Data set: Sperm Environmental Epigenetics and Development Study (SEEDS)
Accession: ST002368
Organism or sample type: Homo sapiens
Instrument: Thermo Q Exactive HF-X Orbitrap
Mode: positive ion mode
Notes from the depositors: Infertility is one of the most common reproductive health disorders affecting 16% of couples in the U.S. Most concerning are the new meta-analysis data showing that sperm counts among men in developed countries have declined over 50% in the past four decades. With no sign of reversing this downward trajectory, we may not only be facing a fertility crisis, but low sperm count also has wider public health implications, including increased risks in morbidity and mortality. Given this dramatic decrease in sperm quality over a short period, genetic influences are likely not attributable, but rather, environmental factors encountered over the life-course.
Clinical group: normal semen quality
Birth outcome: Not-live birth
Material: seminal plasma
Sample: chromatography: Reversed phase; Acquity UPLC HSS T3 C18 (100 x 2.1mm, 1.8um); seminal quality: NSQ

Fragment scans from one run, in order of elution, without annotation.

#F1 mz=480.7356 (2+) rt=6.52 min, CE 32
|mz|I(rel)|
|---:|---:|
|72.0808|66|
|84.0807|57|
|86.0966|29|
|120.0657|31|
|120.0886|30|
|187.1079|110|
|192.1391|44|
|193.1385|34|
|215.1030|40|
|223.1440|45|
|224.1483|43|
|237.1604|100|
|238.1629|122|
|333.2222|43|
|350.2320|47|
|351.2351|125|
|417.2820|76|
|434.2939|64|
|435.2935|1000|
|436.3005|123|
|462.3023|43|
|532.2772|42|

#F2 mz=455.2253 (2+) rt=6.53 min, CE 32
|mz|I(rel)|
|---:|---:|
|70.0650|30|
|84.0445|30|
|84.0798|31|
|86.0966|196|
|93.0446|23|
|110.0714|605|
|120.0802|52|
|129.1014|27|
|156.0769|1000|
|159.0764|108|
|187.0707|66|
|251.1490|36|
|269.1601|104|
|340.1945|31|
|437.2167|40|
|446.2397|83|
|446.7337|56|
|455.2270|933|
|462.2896|33|
|508.2997|50|
|772.3975|23|

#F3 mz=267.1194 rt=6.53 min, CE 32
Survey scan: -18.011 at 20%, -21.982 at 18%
|mz|I(rel)|
|---:|---:|
|84.0810|92|
|110.0718|79|
|135.1191|64|
|156.0759|58|
|201.9458|57|
|209.0798|142|
|217.0990|83|
|235.1070|69|
|249.1026|119|
|267.1222|1000|

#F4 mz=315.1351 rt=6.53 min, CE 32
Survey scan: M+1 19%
|mz|I(rel)|
|---:|---:|
|184.9342|28|
|283.0502|38|
|297.1213|42|
|301.0583|152|
|315.1320|1000|

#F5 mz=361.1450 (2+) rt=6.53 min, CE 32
|mz|I(rel)|
|---:|---:|
|70.0648|106|
|72.0812|141|
|74.0602|283|
|84.0445|248|
|84.0810|219|
|86.0962|417|
|110.0714|1000|
|111.0756|84|
|130.0654|170|
|136.0761|133|
|201.1229|147|
|223.8285|96|
|228.2334|109|
|301.1288|243|
|303.6297|203|
|361.1437|283|
|522.8687|98|

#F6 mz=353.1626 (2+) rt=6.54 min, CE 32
|mz|I(rel)|
|---:|---:|
|58.8076|132|
|62.4449|142|
|85.9073|129|
|86.0960|190|
|86.6064|166|
|108.1909|133|
|110.0717|386|
|113.9579|135|
|156.0788|303|
|177.6599|168|
|201.1237|187|
|302.8248|204|
|353.1585|1000|

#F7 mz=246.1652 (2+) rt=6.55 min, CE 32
|mz|I(rel)|
|---:|---:|
|70.0652|76|
|85.0285|243|
|129.6503|46|
|155.0711|36|
|157.0864|68|
|165.9028|65|
|167.9168|55|
|168.9257|82|
|183.9124|1000|
|185.9278|153|
|187.0974|72|
|199.9431|325|
|200.1056|54|
|201.9238|241|
|203.9383|163|
|213.9610|323|
|217.9531|462|
|219.8667|43|
|219.9339|46|
|231.9703|227|
|237.1616|86|

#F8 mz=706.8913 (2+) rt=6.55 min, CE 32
|mz|I(rel)|
|---:|---:|
|102.0549|41|
|129.1024|510|
|130.0502|77|
|147.0765|126|
|186.1238|68|
|216.0979|55|
|240.1342|99|
|260.1609|55|
|470.2181|27|
|555.3146|25|
|565.2994|72|
|583.3079|104|
|585.3367|32|
|619.8578|26|
|654.3728|34|
|660.3703|47|
|682.3769|76|
|706.8934|1000|
|731.4035|70|
|753.4241|31|
|830.4805|46|
|943.5599|24|

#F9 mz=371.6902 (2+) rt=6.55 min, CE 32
|mz|I(rel)|
|---:|---:|
|70.0290|67|
|72.0809|1000|
|84.0444|675|
|84.0810|113|
|86.0967|209|
|88.0394|214|
|101.0707|124|
|118.0865|352|
|129.0660|467|
|129.1029|96|
|132.1022|260|
|139.0860|67|
|195.0788|89|
|197.1295|92|
|212.1035|221|
|233.1156|102|
|238.1185|238|
|240.0975|496|
|243.1350|152|
|337.1845|99|
|510.2719|74|
|625.2952|86|

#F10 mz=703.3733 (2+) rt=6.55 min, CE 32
|mz|I(rel)|
|---:|---:|
|101.0710|472|
|110.0715|1000|
|126.0552|891|
|129.1024|286|
|132.1022|490|
|138.0549|687|
|144.0657|667|
|186.0765|747|
|201.1238|815|
|204.0867|619|
|245.1865|279|
|343.1606|281|
|734.3843|332|
|734.7173|303|
|759.3901|277|
|802.0717|627|
|802.4100|695|
|802.7471|379|
|856.0892|399|
|856.4294|482|
|1101.0610|323|
|1101.5725|311|

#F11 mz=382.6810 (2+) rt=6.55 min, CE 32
|mz|I(rel)|
|---:|---:|
|70.0289|424|
|70.0653|130|
|72.0809|1000|
|84.0437|254|
|88.0394|690|
|101.0717|149|
|110.0720|150|
|118.0860|322|
|129.1022|136|
|199.3870|101|
|255.0918|128|
|322.8664|106|
|324.1478|127|
|334.0758|103|
|368.6891|157|
|374.1722|245|
|382.6842|358|
|625.2972|125|
|677.3221|134|

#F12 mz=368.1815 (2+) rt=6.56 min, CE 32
|mz|I(rel)|
|---:|---:|
|57.1824|285|
|70.0289|494|
|70.0659|374|
|84.0444|354|
|87.0553|491|
|88.0395|363|
|110.0716|1000|
|145.5370|273|
|156.0781|524|
|297.1885|475|
|315.1944|746|

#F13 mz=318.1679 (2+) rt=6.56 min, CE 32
|mz|I(rel)|
|---:|---:|
|60.9677|365|
|66.2349|495|
|99.0801|432|
|110.0713|820|
|143.8655|393|
|156.0765|596|
|220.8806|420|
|221.1042|497|
|249.0985|983|
|267.1089|1000|
|297.1869|542|
|304.9437|526|
|366.4720|423|

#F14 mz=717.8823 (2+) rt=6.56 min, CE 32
|mz|I(rel)|
|---:|---:|
|101.0713|273|
|102.0551|204|
|110.0714|1000|
|120.0804|179|
|126.0552|348|
|129.1023|813|
|130.0500|254|
|136.0757|396|
|138.0542|343|
|144.0656|215|
|147.0765|227|
|185.1653|421|
|186.0768|246|
|201.1236|347|
|204.0861|200|
|713.8527|188|
|753.3781|206|
|834.4202|192|
|839.9205|210|
|840.1746|233|
|844.4240|163|
|852.4472|159|

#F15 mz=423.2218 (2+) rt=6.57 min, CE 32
|mz|I(rel)|
|---:|---:|
|72.0810|1000|
|141.1043|191|
|186.1231|328|
|187.1076|743|
|201.1237|303|
|282.0348|300|
|310.0311|218|
|403.2373|290|
|423.2174|855|
|599.6512|203|
|631.3271|462|

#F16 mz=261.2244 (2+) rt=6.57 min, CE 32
|mz|I(rel)|
|---:|---:|
|58.0655|93|
|81.0695|94|
|84.0803|195|
|86.0967|97|
|112.1122|228|
|143.0852|282|
|155.0849|78|
|157.1016|92|
|174.9719|70|
|183.1149|260|
|185.0950|170|
|197.1317|118|
|201.1277|148|
|202.6661|69|
|203.1063|1000|
|219.0146|75|
|225.1286|169|
|243.1377|446|
|252.2027|148|
|252.7110|672|
|253.2147|207|
|393.3121|145|

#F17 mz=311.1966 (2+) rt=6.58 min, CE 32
|mz|I(rel)|
|---:|---:|
|69.0699|111|
|110.0713|157|
|213.1476|20|
|222.1541|20|
|247.1816|69|
|247.6814|35|
|256.1861|353|
|256.6846|139|
|265.1909|388|
|265.6912|106|
|279.1890|240|
|279.6874|105|
|288.1184|22|
|288.1938|856|
|288.6956|239|
|302.1917|118|
|302.6952|48|
|311.1980|1000|
|334.2390|41|
|352.2484|45|
|402.3036|27|
|461.3160|25|

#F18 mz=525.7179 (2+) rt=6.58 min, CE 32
|mz|I(rel)|
|---:|---:|
|84.0445|546|
|87.0553|162|
|90.0550|253|
|102.0553|148|
|110.0715|1000|
|167.0815|139|
|187.0714|225|
|195.0823|364|
|204.0981|188|
|213.0879|209|
|241.0818|325|
|304.1348|132|
|324.1412|204|
|361.1575|260|
|361.6490|563|
|362.1497|144|
|397.1687|487|
|405.6804|398|
|406.1798|136|
|847.3393|200|
|961.3888|145|
|962.3642|293|

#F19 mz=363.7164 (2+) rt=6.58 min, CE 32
|mz|I(rel)|
|---:|---:|
|70.0652|375|
|72.0809|149|
|84.0443|144|
|86.0963|246|
|87.0552|354|
|88.0387|125|
|112.0867|151|
|116.0706|1000|
|132.0759|388|
|183.1144|105|
|209.0544|119|
|225.1696|90|
|226.0809|130|
|239.1505|199|
|243.1090|165|
|263.0999|193|
|325.6860|202|
|338.1779|114|
|346.1960|270|
|346.6934|251|
|385.2548|575|
|484.3258|443|

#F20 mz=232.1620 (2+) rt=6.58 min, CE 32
|mz|I(rel)|
|---:|---:|
|84.0807|294|
|85.0284|968|
|143.0707|354|
|165.1146|166|
|167.1118|178|
|173.0489|124|
|173.0813|280|
|174.1241|310|
|183.9118|1000|
|185.9291|174|
|188.1170|412|
|199.9442|379|
|201.0447|133|
|201.1617|117|
|201.9229|294|
|203.9371|207|
|213.9591|228|
|214.1530|179|
|217.9541|534|
|219.0250|162|
|223.1592|292|
|302.7762|124|

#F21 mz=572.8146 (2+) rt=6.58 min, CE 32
|mz|I(rel)|
|---:|---:|
|84.0445|766|
|84.0810|302|
|86.0965|1000|
|101.0708|290|
|110.0716|695|
|120.0806|426|
|126.0555|134|
|129.1023|437|
|130.0491|107|
|131.1180|256|
|136.0764|129|
|144.0653|133|
|186.0794|104|
|201.1228|297|
|225.1238|121|
|242.1501|232|
|243.1393|125|
|332.1898|122|
|563.8044|143|
|564.3069|106|
|903.4730|246|
|904.4811|125|

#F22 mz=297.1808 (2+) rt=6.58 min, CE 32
|mz|I(rel)|
|---:|---:|
|73.0469|21|
|81.0695|22|
|87.0551|24|
|225.0420|21|
|226.6486|50|
|261.1471|27|
|265.0182|66|
|267.0001|30|
|281.0515|203|
|283.0307|199|
|285.0475|24|
|299.0617|1000|
|300.0628|83|

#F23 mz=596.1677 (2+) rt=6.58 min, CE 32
|mz|I(rel)|
|---:|---:|
|84.0445|876|
|84.0809|148|
|86.0965|640|
|101.0712|329|
|110.0716|581|
|121.0285|136|
|126.0550|248|
|129.1025|206|
|136.0754|140|
|138.0548|236|
|144.0656|199|
|147.0766|83|
|167.0343|95|
|186.0758|206|
|201.1236|329|
|204.0863|149|
|274.0931|198|
|596.1660|1000|
|692.3683|104|
|760.0560|89|
|1169.3558|196|
|1170.3052|124|

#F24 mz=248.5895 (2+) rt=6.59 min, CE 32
|mz|I(rel)|
|---:|---:|
|74.5827|265|
|84.9600|1000|
|113.8099|268|
|120.0821|374|
|128.9631|310|
|152.5547|286|
|159.0653|362|
|174.9012|562|
|186.0001|329|
|187.0757|331|
|192.9147|360|
|202.8971|639|
|204.9890|358|
|220.9060|694|
|221.0457|400|
|230.1430|339|
|234.9572|924|
|248.5919|890|
|255.7919|338|
|374.6364|285|

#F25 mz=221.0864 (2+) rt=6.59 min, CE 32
|mz|I(rel)|
|---:|---:|
|84.0445|855|
|84.9602|56|
|86.0965|158|
|102.0553|72|
|161.0126|63|
|168.5656|109|
|182.5636|57|
|191.0762|147|
|191.5701|102|
|200.0818|107|
|205.0734|1000|
|205.5720|241|
|214.0786|491|
|214.5802|78|
|252.0662|44|
|271.0976|116|
|281.0810|77|
|296.0590|68|
|298.1073|135|
|299.0905|218|
|316.1217|126|
|326.1026|81|

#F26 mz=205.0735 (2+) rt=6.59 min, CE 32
|mz|I(rel)|
|---:|---:|
|84.0446|272|
|84.9600|62|
|127.9563|117|
|129.0007|52|
|141.9366|46|
|144.9594|40|
|144.9939|68|
|145.9668|195|
|149.0238|89|
|158.9703|40|
|159.9456|130|
|163.9778|82|
|172.9870|264|
|175.0034|40|
|176.9790|50|
|177.9563|251|
|187.0012|124|
|188.0724|44|
|190.9967|1000|
|191.9722|292|
|209.0066|40|
|299.0946|50|

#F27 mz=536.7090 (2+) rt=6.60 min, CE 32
|mz|I(rel)|
|---:|---:|
|84.0445|471|
|84.0809|127|
|86.0965|292|
|101.0712|118|
|102.0552|156|
|110.0716|552|
|120.0808|99|
|129.1021|125|
|130.0495|90|
|136.0760|464|
|137.0789|97|
|147.0772|78|
|195.0799|72|
|201.1239|111|
|235.1446|178|
|412.1410|160|
|416.6714|220|
|492.6741|112|
|528.1881|72|
|536.7087|1000|
|549.2043|116|
|724.7142|74|

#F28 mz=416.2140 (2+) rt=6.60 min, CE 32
|mz|I(rel)|
|---:|---:|
|70.0653|40|
|72.0809|495|
|110.0711|61|
|141.1026|79|
|169.0972|52|
|170.0810|43|
|175.1181|43|
|187.1078|1000|
|188.1107|51|
|215.1029|271|
|239.1486|75|
|256.1776|31|
|274.1870|134|
|287.1350|65|
|304.1601|24|
|309.1650|29|
|403.2297|405|
|404.2339|65|
|518.2558|171|
|519.2481|32|
|617.3259|254|
|618.3268|63|

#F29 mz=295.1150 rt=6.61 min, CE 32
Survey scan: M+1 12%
|mz|I(rel)|
|---:|---:|
|150.0776|1000|
|295.1133|57|

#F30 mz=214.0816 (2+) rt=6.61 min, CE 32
|mz|I(rel)|
|---:|---:|
|55.9351|72|
|56.3927|34|
|60.0601|34|
|84.0444|109|
|84.9604|42|
|85.0282|42|
|141.0011|54|
|158.0268|52|
|165.9021|51|
|168.9251|136|
|182.9041|38|
|183.9125|1000|
|185.9285|101|
|186.9347|77|
|199.9435|85|
|201.9228|343|
|203.9381|182|
|205.0749|75|
|217.9534|137|
|219.9307|85|
|397.5959|39|

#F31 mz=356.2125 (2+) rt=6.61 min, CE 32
|mz|I(rel)|
|---:|---:|
|56.0496|222|
|74.0602|1000|
|84.0446|620|
|102.0546|120|
|120.0810|88|
|140.0710|155|
|168.0655|83|
|185.0916|86|
|203.1022|440|
|213.0880|85|
|231.0968|225|
|347.2071|167|
|347.7051|89|
|418.2909|79|
|436.3057|326|
|437.3074|94|
|463.3115|66|
|481.3268|895|
|482.3316|177|
|592.3509|173|
|610.3702|646|
|611.3745|151|

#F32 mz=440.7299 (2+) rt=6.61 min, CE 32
|mz|I(rel)|
|---:|---:|
|70.0654|90|
|84.0812|181|
|86.0965|417|
|110.0714|778|
|112.1124|453|
|114.0555|166|
|129.1027|150|
|130.0871|94|
|147.1141|128|
|156.0773|147|
|209.1298|222|
|227.1387|1000|
|251.1516|104|
|255.1347|147|
|266.1613|165|
|284.1704|232|
|348.2138|117|
|418.7344|675|
|419.2368|296|
|468.2927|109|
|565.3118|104|
|582.3347|287|

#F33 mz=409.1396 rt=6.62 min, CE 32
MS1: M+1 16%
|mz|I(rel)|
|---:|---:|
|70.0654|466|
|84.0444|325|
|110.0706|410|
|278.0457|1000|
|296.0555|556|
|385.9100|307|
|409.1377|813|

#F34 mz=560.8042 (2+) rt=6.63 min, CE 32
|mz|I(rel)|
|---:|---:|
|84.0447|141|
|84.0809|157|
|86.0965|888|
|102.0551|117|
|129.1024|417|
|136.0758|376|
|147.0764|128|
|185.1649|215|
|197.1286|219|
|215.1392|1000|
|225.1253|151|
|226.1198|194|
|243.1355|744|
|338.2082|228|
|356.2177|258|
|389.2111|151|
|503.2530|191|
|649.2972|115|
|666.3206|468|
|667.3201|118|
|765.3901|213|
|878.4735|118|

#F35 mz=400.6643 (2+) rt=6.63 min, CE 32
|mz|I(rel)|
|---:|---:|
|69.0700|83|
|74.0595|21|
|84.0445|22|
|86.0965|1000|
|87.0999|29|
|110.0715|379|
|156.0768|27|
|159.0931|37|
|164.0815|36|
|188.0713|34|
|236.0683|22|
|253.0919|125|
|271.1037|37|
|340.1218|35|
|350.1138|24|
|368.1210|80|
|400.6651|46|
|465.1385|27|
|483.1422|91|
|569.3607|20|
|687.2349|152|
|688.2491|41|

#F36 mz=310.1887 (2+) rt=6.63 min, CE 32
|mz|I(rel)|
|---:|---:|
|69.0704|78|
|81.0696|28|
|110.0714|204|
|212.1416|25|
|221.1469|27|
|246.1722|48|
|255.1784|240|
|255.6751|98|
|264.1832|282|
|264.6837|81|
|278.1804|295|
|278.6810|127|
|287.1861|823|
|287.6879|270|
|288.1926|26|
|301.1823|106|
|301.6857|28|
|310.1896|1000|
|332.2216|38|
|350.2351|30|
|400.2820|29|
|464.3026|32|

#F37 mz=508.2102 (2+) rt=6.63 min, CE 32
|mz|I(rel)|
|---:|---:|
|84.0444|100|
|84.0811|63|
|86.0964|277|
|88.0395|79|
|102.0554|112|
|110.0714|454|
|120.0651|254|
|129.1027|88|
|130.0662|161|
|141.1022|72|
|156.0766|85|
|156.1026|125|
|159.0924|82|
|201.1235|1000|
|202.1270|80|
|229.1184|88|
|253.0934|152|
|332.1931|78|
|349.1246|59|
|482.1582|104|
|710.2783|67|
|787.2999|124|

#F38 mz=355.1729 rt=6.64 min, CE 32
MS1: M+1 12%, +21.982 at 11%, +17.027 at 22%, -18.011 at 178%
|mz|I(rel)|
|---:|---:|
|62.9040|20|
|79.0036|24|
|120.0813|48|
|302.7870|24|
|355.1736|1000|

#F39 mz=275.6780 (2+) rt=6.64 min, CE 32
|mz|I(rel)|
|---:|---:|
|50.8537|60|
|51.0118|61|
|84.0811|182|
|86.0970|79|
|201.6235|99|
|234.6652|176|
|243.1345|85|
|257.6667|594|
|258.1707|215|
|260.8994|145|
|266.6731|1000|
|267.1773|215|
|380.3788|69|
|456.3199|62|

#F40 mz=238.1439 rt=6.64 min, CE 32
|mz|I(rel)|
|---:|---:|
|73.0468|127|
|100.0756|47|
|105.0338|104|
|107.0522|38|
|149.0340|66|
|149.0599|1000|
|207.9813|35|
|208.0310|71|
|208.0721|181|
|208.9581|46|
|221.2727|40|
|223.0612|70|
|223.9797|65|
|224.0645|814|
|225.0461|150|
|226.0815|42|
|227.0166|38|
|238.1401|216|

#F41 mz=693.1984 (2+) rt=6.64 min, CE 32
|mz|I(rel)|
|---:|---:|
|101.0703|176|
|110.0716|1000|
|120.0811|498|
|129.1024|806|
|136.0754|402|
|147.0759|121|
|185.1656|138|
|195.0846|128|
|201.1240|132|
|223.1073|553|
|251.1032|235|
|647.5863|124|
|647.8207|239|
|648.0699|235|
|652.0740|128|
|681.8156|128|
|688.3307|128|
|688.5808|174|
|688.8286|144|
|746.3785|147|
|1363.4233|685|
|1364.3866|315|

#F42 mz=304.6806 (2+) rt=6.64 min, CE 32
|mz|I(rel)|
|---:|---:|
|61.0542|193|
|62.6771|182|
|67.9345|174|
|81.0698|519|
|84.0442|474|
|84.0805|638|
|99.0801|397|
|130.0505|824|
|162.0894|211|
|184.2666|215|
|202.8732|378|
|218.8687|1000|
|220.8840|594|
|259.1472|332|
|281.1867|206|
|295.6738|833|
|296.1806|228|
|322.9498|369|
|443.2502|228|

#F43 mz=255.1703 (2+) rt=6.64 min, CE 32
|mz|I(rel)|
|---:|---:|
|60.4340|83|
|81.0704|98|
|84.9601|112|
|99.0809|90|
|101.0601|82|
|104.4866|101|
|114.1032|230|
|166.1291|88|
|188.6663|102|
|196.9211|103|
|215.1656|232|
|215.6651|156|
|223.0631|208|
|223.1621|97|
|225.0434|169|
|227.0186|315|
|237.1608|1000|
|237.6612|185|
|240.9368|343|
|241.0388|312|
|246.1654|376|
|259.0468|125|

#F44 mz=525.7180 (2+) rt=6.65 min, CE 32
|mz|I(rel)|
|---:|---:|
|84.0440|237|
|84.0804|358|
|86.0965|402|
|102.0544|91|
|106.0496|164|
|110.0716|1000|
|120.0804|802|
|129.1030|380|
|136.0758|179|
|235.1206|106|
|241.0800|80|
|319.1361|116|
|435.7192|104|
|517.2559|165|
|661.3514|143|
|661.6254|98|
|662.3455|114|
|730.8709|99|
|817.3853|105|

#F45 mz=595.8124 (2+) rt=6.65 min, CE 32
|mz|I(rel)|
|---:|---:|
|84.0445|1000|
|84.0807|214|
|86.0965|704|
|101.0711|565|
|102.0554|284|
|110.0715|679|
|129.1026|289|
|136.0759|798|
|165.0555|298|
|182.0818|794|
|239.1503|684|
|247.1081|310|
|256.1764|448|
|293.1136|698|
|369.2616|313|
|376.7257|230|
|505.2731|371|
|681.4005|523|
|724.4448|235|
|752.4480|419|
|880.5011|498|
|1169.3575|897|

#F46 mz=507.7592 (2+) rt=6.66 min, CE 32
|mz|I(rel)|
|---:|---:|
|72.0809|285|
|84.0446|580|
|84.0812|384|
|86.0963|544|
|102.0547|844|
|110.0714|917|
|129.1022|836|
|140.0698|281|
|147.1127|395|
|195.0765|279|
|201.1234|475|
|213.0872|232|
|226.1192|237|
|241.0819|476|
|259.0927|377|
|261.1553|489|
|332.1905|1000|
|342.1307|261|
|431.2626|637|
|463.3212|222|
|471.1699|531|
|544.3427|295|

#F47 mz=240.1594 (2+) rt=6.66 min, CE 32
|mz|I(rel)|
|---:|---:|
|81.0698|233|
|84.0442|161|
|84.0805|312|
|99.0800|211|
|129.0668|189|
|144.1096|285|
|181.9164|421|
|199.9277|127|
|200.1529|796|
|200.6567|172|
|222.1494|1000|
|222.6511|248|
|225.9400|205|
|226.0414|545|
|227.0216|219|
|229.0020|224|
|231.1535|311|
|242.0388|165|
|244.4681|100|
|259.1431|120|

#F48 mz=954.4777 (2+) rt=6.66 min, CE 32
|mz|I(rel)|
|---:|---:|
|167.1543|25|
|195.1494|25|
|213.1591|96|
|223.1445|236|
|241.1553|78|
|336.2270|26|
|675.3727|20|
|755.8755|98|
|756.3580|39|
|768.8608|24|
|812.4301|35|
|923.4562|31|
|923.9624|48|
|932.4698|1000|
|932.9691|659|
|933.3600|24|
|1510.6814|73|
|1511.6842|35|

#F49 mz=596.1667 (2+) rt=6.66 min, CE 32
|mz|I(rel)|
|---:|---:|
|84.0445|190|
|84.0810|60|
|86.0964|212|
|101.0707|102|
|102.0550|77|
|110.0717|131|
|129.1021|84|
|136.0756|250|
|165.0539|60|
|182.0811|154|
|235.1463|66|
|239.1493|124|
|256.1774|84|
|293.1137|135|
|369.2655|52|
|505.2734|56|
|596.1658|1000|
|681.3999|74|
|752.4429|67|
|880.5057|87|
|1169.3499|192|
|1170.3468|116|

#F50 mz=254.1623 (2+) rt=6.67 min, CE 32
|mz|I(rel)|
|---:|---:|
|53.7426|87|
|59.7601|83|
|81.0701|1000|
|83.5953|83|
|99.0807|590|
|100.0757|96|
|110.0718|112|
|114.1029|901|
|146.5979|97|
|167.1193|102|
|180.1090|87|
|201.1126|122|
|214.1574|192|
|236.1516|405|
|240.9373|128|
|245.1571|233|
|245.6548|143|
|288.1937|345|
|289.2008|93|
|347.2451|341|
|424.0700|101|
|480.7903|83|

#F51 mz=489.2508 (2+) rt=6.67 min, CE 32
|mz|I(rel)|
|---:|---:|
|70.0652|219|
|84.0446|241|
|84.0809|211|
|86.0966|101|
|101.0711|107|
|107.0731|57|
|108.0804|54|
|110.0717|265|
|120.0813|70|
|129.1023|213|
|136.0750|153|
|200.1167|60|
|201.1239|218|
|202.1291|98|
|239.1500|177|
|282.1944|89|
|328.1981|94|
|329.2053|216|
|395.2744|77|
|445.2896|1000|
|558.2620|67|
|602.2905|59|

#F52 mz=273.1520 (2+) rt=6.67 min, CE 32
|mz|I(rel)|
|---:|---:|
|67.9355|62|
|81.0700|186|
|85.0284|73|
|99.0813|128|
|110.0716|46|
|156.0784|112|
|167.4379|51|
|200.9197|60|
|202.8736|103|
|202.9106|440|
|207.5371|54|
|216.8896|78|
|218.8692|182|
|220.8847|169|
|230.9078|207|
|240.8920|110|
|258.9001|1000|
|259.9020|69|
|292.1599|79|
|429.2104|98|

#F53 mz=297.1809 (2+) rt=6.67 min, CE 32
|mz|I(rel)|
|---:|---:|
|73.0467|28|
|81.0694|21|
|226.6494|20|
|265.0198|70|
|266.9930|45|
|281.0513|189|
|283.0300|187|
|299.0617|1000|
|300.0611|61|

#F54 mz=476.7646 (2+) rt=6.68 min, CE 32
|mz|I(rel)|
|---:|---:|
|70.0654|35|
|84.0446|48|
|84.0810|39|
|86.0966|1000|
|101.0713|95|
|110.0717|239|
|143.1193|86|
|145.0608|44|
|156.0772|504|
|171.1125|198|
|228.1362|57|
|240.0960|35|
|269.1628|133|
|382.2442|66|
|467.7573|40|
|476.7639|202|
|493.2834|48|
|510.2999|49|
|571.2867|35|
|782.4141|67|
|839.4385|156|
|840.4273|58|

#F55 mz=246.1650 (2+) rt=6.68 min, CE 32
|mz|I(rel)|
|---:|---:|
|70.0654|78|
|85.0285|183|
|114.1032|74|
|157.0848|34|
|159.1206|32|
|165.9027|68|
|167.9186|59|
|168.1282|41|
|168.9269|92|
|183.9122|1000|
|185.9290|137|
|187.0989|73|
|199.9440|353|
|201.9228|260|
|203.9377|136|
|213.9592|362|
|215.1660|105|
|217.9545|506|
|219.9336|54|
|231.9712|204|
|237.1610|135|
|237.6626|41|

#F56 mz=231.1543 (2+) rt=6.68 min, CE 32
|mz|I(rel)|
|---:|---:|
|81.0703|150|
|84.0811|357|
|84.9598|196|
|86.0968|184|
|144.1101|266|
|151.1188|153|
|159.0132|161|
|165.1162|129|
|166.1058|249|
|170.9158|170|
|173.1138|240|
|183.9130|252|
|188.9248|119|
|198.9834|150|
|199.0214|236|
|200.1554|661|
|200.6575|114|
|213.1437|160|
|217.0349|463|
|222.1490|1000|
|222.6509|229|
|376.5121|106|

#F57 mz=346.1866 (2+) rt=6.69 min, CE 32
|mz|I(rel)|
|---:|---:|
|75.0551|163|
|84.0444|349|
|110.0717|710|
|156.0775|1000|
|169.0612|159|
|201.1257|287|
|217.1230|164|
|221.1030|155|
|249.0962|407|
|267.1091|455|
|291.1538|323|
|297.1821|451|
|299.6679|263|
|311.1493|183|
|315.1938|588|
|319.6645|335|
|324.1262|286|
|328.1724|288|
|328.6704|307|
|333.2070|226|
|341.1539|180|
|604.9651|158|

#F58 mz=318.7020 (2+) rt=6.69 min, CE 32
|mz|I(rel)|
|---:|---:|
|84.0809|290|
|85.0285|213|
|105.0701|156|
|110.0715|957|
|156.0773|289|
|202.8745|193|
|218.8698|246|
|220.8844|195|
|221.1020|116|
|266.1632|244|
|267.1082|117|
|273.1882|159|
|275.2026|123|
|284.1739|316|
|291.6815|229|
|296.1897|389|
|300.6907|1000|
|301.1938|290|
|304.9402|135|
|309.6959|502|
|310.1952|206|
|322.9557|158|

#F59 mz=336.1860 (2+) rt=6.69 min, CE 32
|mz|I(rel)|
|---:|---:|
|86.0966|344|
|109.1758|198|
|110.0714|794|
|123.0437|448|
|147.0443|317|
|156.0765|909|
|165.0552|326|
|215.6635|301|
|272.1696|326|
|281.1786|449|
|295.1695|262|
|304.1775|922|
|308.8969|371|
|327.1751|1000|
|327.6798|242|
|637.7401|208|

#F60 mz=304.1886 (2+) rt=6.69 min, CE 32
|mz|I(rel)|
|---:|---:|
|64.5355|296|
|81.0699|524|
|84.0443|830|
|84.0811|411|
|99.0807|616|
|126.7979|236|
|130.0501|1000|
|159.8972|280|
|202.8745|411|
|218.8684|768|
|220.8817|440|
|252.1648|347|
|280.6781|262|
|281.1867|313|
|286.1836|300|
|415.2955|369|

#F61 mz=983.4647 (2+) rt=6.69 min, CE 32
|mz|I(rel)|
|---:|---:|
|157.0970|30|
|167.0816|22|
|185.0934|23|
|224.1032|38|
|235.1194|54|
|301.1409|25|
|311.1345|28|
|319.1411|74|
|329.1426|30|
|526.2376|24|
|544.2294|28|
|817.3996|37|
|871.4120|38|
|871.8895|23|
|892.9586|28|
|893.4056|25|
|974.4557|28|
|974.9479|39|
|975.4423|22|
|983.4521|1000|
|1051.5115|84|
|1052.5153|38|

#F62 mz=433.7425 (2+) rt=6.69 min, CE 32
|mz|I(rel)|
|---:|---:|
|70.0654|1000|
|86.0964|301|
|110.0711|566|
|166.5107|282|
|213.1244|546|
|279.0004|239|
|327.6827|273|
|460.2568|312|

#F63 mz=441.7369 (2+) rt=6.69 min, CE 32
|mz|I(rel)|
|---:|---:|
|70.0657|117|
|72.0809|1000|
|84.0446|143|
|84.0808|423|
|102.0547|97|
|110.0711|287|
|127.0870|205|
|129.1026|151|
|141.1021|118|
|152.0712|156|
|169.0971|114|
|186.1239|295|
|201.1223|125|
|251.1402|116|
|433.2211|141|
|460.2716|108|
|484.2498|252|
|511.2768|101|
|517.2744|504|
|517.6082|310|
|517.9485|120|
|725.8677|104|
